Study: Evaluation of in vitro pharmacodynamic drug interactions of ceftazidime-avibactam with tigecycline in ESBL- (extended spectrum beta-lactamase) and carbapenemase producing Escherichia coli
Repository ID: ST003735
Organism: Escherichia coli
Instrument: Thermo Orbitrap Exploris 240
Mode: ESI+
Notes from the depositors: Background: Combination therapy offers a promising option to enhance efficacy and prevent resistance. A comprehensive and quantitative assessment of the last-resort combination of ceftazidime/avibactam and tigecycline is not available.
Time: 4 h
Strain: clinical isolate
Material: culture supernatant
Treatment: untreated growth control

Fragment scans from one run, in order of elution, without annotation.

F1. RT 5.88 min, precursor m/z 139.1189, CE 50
47.0533 15
74.0866 14
92.1101 100
139.1207 8

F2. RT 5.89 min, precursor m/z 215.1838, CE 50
70.0650 100

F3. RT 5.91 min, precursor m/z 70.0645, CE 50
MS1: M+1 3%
41.0385 1
43.0542 1
68.0493 1
70.0650 100

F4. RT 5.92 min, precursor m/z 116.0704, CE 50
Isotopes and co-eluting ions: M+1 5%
70.0651 100
116.0706 20

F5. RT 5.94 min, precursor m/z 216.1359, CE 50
70.0651 100
71.0683 60
72.0808 3

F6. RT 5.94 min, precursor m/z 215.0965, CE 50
70.0650 100
72.0808 2

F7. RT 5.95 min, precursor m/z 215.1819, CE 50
70.0650 100
72.0806 3
116.0705 2

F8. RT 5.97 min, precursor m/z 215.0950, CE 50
70.0650 100
72.0807 3
116.0706 3

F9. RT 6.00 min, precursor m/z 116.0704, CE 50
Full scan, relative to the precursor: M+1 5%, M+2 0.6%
70.0650 100
116.0704 19

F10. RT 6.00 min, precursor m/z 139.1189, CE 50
47.0533 12
70.0650 8
74.0864 9
92.1102 100
139.1227 14

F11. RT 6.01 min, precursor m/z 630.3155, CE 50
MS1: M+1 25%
82.8153 15
165.8770 15
228.3511 16
228.4095 100
228.4562 35

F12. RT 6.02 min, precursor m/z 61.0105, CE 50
44.6864 1
45.9871 9
48.5039 1
61.0106 100
